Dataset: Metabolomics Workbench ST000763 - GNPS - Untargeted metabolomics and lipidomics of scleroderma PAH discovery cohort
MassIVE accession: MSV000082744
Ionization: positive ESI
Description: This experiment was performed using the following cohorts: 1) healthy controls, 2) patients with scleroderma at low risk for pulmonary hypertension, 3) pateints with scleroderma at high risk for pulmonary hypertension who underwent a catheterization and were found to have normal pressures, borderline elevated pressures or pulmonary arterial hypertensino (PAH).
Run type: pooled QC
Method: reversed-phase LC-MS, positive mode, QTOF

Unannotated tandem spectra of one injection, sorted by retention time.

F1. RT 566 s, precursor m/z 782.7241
```text
mass=88.078;height=68
mass=88.113;height=286
mass=184.073;height=999
mass=523.468;height=75
mass=551.504;height=382
mass=599.497;height=100
mass=723.492;height=194
mass=747.625;height=71
mass=780.075;height=74
```

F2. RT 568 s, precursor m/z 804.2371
```text
mass=355.066;height=273
mass=371.093;height=214
mass=429.082;height=192
mass=498.676;height=212
mass=499.677;height=999
mass=500.694;height=650
mass=501.688;height=349
mass=611.878;height=562
mass=612.882;height=456
mass=804.227;height=209
```

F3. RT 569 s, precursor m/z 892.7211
```text
mass=573.487;height=329
mass=578.523;height=325
mass=579.529;height=574
mass=592.502;height=300
mass=593.506;height=369
mass=601.518;height=266
mass=618.519;height=352
mass=619.520;height=491
mass=857.757;height=999
mass=875.756;height=441
```

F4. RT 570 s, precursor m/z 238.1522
```text
mass=76.932;height=277
mass=84.082;height=242
mass=112.052;height=446
mass=154.096;height=831
mass=155.081;height=197
mass=160.033;height=333
mass=196.111;height=506
mass=196.154;height=221
mass=221.145;height=352
mass=238.153;height=999
```

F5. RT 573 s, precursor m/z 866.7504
```text
mass=545.456;height=84
mass=569.458;height=696
mass=571.473;height=999
mass=573.487;height=588
mass=593.515;height=145
mass=595.472;height=564
mass=597.487;height=369
mass=599.503;height=247
mass=831.690;height=86
mass=849.698;height=911
```

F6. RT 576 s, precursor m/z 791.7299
```text
mass=492.414;height=451
mass=494.430;height=722
mass=495.442;height=492
mass=496.446;height=888
mass=517.428;height=536
mass=518.430;height=999
mass=546.460;height=573
mass=574.492;height=910
mass=576.507;height=680
mass=774.669;height=545
```

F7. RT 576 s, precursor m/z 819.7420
```text
mass=519.440;height=194
mass=520.443;height=461
mass=521.447;height=999
mass=522.449;height=721
mass=523.467;height=88
mass=547.464;height=93
mass=600.508;height=224
mass=601.511;height=538
mass=602.513;height=653
mass=802.689;height=737
```

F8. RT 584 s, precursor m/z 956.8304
```text
mass=88.114;height=95
mass=609.489;height=41
mass=798.659;height=120
mass=871.689;height=71
mass=873.688;height=78
mass=874.697;height=999
mass=898.653;height=58
mass=898.702;height=193
mass=921.777;height=106
mass=939.750;height=37
```

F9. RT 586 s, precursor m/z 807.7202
```text
mass=59.064;height=102
mass=184.073;height=45
mass=548.471;height=12
mass=624.518;height=12
mass=624.557;height=11
mass=720.550;height=8
mass=748.503;height=19
mass=771.651;height=13
mass=772.657;height=8
mass=807.720;height=999
```

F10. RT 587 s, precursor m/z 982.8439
```text
mass=88.113;height=33
mass=824.691;height=56
mass=897.694;height=89
mass=899.716;height=82
mass=900.714;height=999
mass=924.711;height=148
mass=924.757;height=22
mass=965.676;height=29
mass=965.728;height=69
mass=965.792;height=26
```

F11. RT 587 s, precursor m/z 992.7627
```text
mass=88.114;height=143
mass=116.143;height=529
mass=185.132;height=89
mass=355.073;height=98
mass=599.493;height=191
mass=600.501;height=319
mass=647.503;height=684
mass=671.500;height=999
mass=923.701;height=119
mass=975.658;height=326
```

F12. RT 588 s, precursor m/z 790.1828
```text
mass=184.076;height=441
mass=185.073;height=204
mass=493.391;height=445
mass=517.457;height=228
mass=523.464;height=115
mass=551.495;height=999
mass=551.536;height=470
```

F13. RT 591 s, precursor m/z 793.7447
```text
mass=493.427;height=335
mass=494.429;height=547
mass=495.442;height=604
mass=496.446;height=930
mass=519.442;height=542
mass=520.445;height=999
mass=522.459;height=317
mass=548.476;height=443
mass=576.508;height=766
mass=578.523;height=554
```

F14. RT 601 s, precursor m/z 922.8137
```text
mass=575.504;height=308
mass=576.509;height=849
mass=577.512;height=758
mass=599.504;height=504
mass=623.503;height=148
mass=624.509;height=159
mass=625.519;height=999
mass=648.510;height=178
mass=649.513;height=265
mass=905.759;height=824
```

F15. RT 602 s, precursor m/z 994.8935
```text
mass=88.114;height=399
mass=116.145;height=999
mass=429.369;height=521
mass=430.385;height=278
mass=445.372;height=540
mass=621.494;height=216
mass=675.553;height=635
mass=826.694;height=266
mass=851.712;height=180
mass=977.760;height=502
```

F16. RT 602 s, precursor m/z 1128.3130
```text
mass=221.085;height=33
mass=281.053;height=41
mass=295.104;height=14
mass=341.017;height=22
mass=355.072;height=107
mass=415.040;height=10
mass=429.089;height=115
mass=503.110;height=42
mass=1111.289;height=29
mass=1128.319;height=999
```

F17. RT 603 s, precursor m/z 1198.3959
```text
mass=88.076;height=10
mass=88.113;height=203
mass=825.712;height=40
mass=1198.395;height=999
```

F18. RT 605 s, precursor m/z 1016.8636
```text
mass=88.078;height=20
mass=88.113;height=93
mass=575.499;height=21
mass=702.449;height=18
mass=852.683;height=18
mass=852.716;height=23
mass=852.733;height=53
mass=956.713;height=32
mass=999.697;height=314
mass=1016.858;height=999
```

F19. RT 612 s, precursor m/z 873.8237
```text
mass=573.488;height=399
mass=574.491;height=671
mass=575.503;height=594
mass=576.505;height=899
mass=577.519;height=559
mass=578.521;height=885
mass=599.503;height=613
mass=600.506;height=999
mass=602.522;height=273
mass=856.746;height=799
```

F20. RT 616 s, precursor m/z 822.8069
```text
mass=239.237;height=32
mass=265.253;height=28
mass=521.456;height=159
mass=523.470;height=836
mass=549.486;height=999
mass=551.503;height=453
mass=577.517;height=764
mass=579.532;height=25
mass=605.551;height=105
mass=805.727;height=50
```

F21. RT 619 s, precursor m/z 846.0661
```text
mass=184.072;height=217
mass=548.568;height=999
mass=828.815;height=153
```

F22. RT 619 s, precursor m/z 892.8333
```text
mass=88.114;height=80
mass=575.383;height=70
mass=575.500;height=199
mass=577.515;height=330
mass=601.518;height=210
mass=603.535;height=133
mass=827.648;height=61
mass=857.756;height=98
mass=874.779;height=49
mass=892.826;height=999
```

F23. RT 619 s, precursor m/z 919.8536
```text
mass=88.113;height=163
mass=612.891;height=21
mass=613.891;height=477
mass=614.896;height=975
mass=615.898;height=105
mass=919.845;height=999
```

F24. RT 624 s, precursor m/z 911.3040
```text
mass=605.836;height=13
mass=606.850;height=130
mass=607.855;height=185
mass=608.865;height=194
mass=609.866;height=113
mass=610.872;height=75
mass=611.880;height=73
mass=612.893;height=37
mass=613.894;height=13
mass=911.307;height=999
```

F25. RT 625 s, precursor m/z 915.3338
```text
mass=592.541;height=14
mass=601.518;height=14
mass=609.865;height=27
mass=610.874;height=327
mass=611.880;height=360
mass=612.885;height=191
mass=613.892;height=69
mass=617.551;height=17
mass=896.871;height=45
mass=915.334;height=999
```

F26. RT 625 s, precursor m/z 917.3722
```text
mass=611.881;height=92
mass=612.884;height=999
mass=613.892;height=527
mass=614.893;height=50
```

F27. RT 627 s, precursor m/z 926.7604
```text
mass=315.269;height=140
mass=577.520;height=889
mass=601.520;height=120
mass=603.535;height=562
mass=625.519;height=306
mass=627.535;height=999
mass=629.550;height=380
mass=653.550;height=837
mass=891.781;height=100
mass=909.791;height=975
```

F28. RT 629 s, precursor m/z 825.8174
```text
mass=239.238;height=20
mass=523.473;height=94
mass=524.477;height=160
mass=551.504;height=637
mass=552.507;height=999
mass=579.537;height=62
mass=580.540;height=142
```

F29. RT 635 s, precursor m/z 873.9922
```text
mass=369.352;height=223
mass=573.478;height=205
mass=574.483;height=207
mass=575.504;height=506
mass=576.507;height=999
mass=599.503;height=279
mass=600.506;height=744
mass=602.526;height=171
mass=786.590;height=192
mass=856.747;height=707
```

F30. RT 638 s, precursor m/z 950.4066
```text
mass=601.524;height=39
mass=603.531;height=73
mass=605.551;height=37
mass=612.880;height=29
mass=613.896;height=262
mass=614.893;height=36
mass=644.957;height=23
mass=645.946;height=477
mass=646.954;height=43
mass=950.410;height=999
```
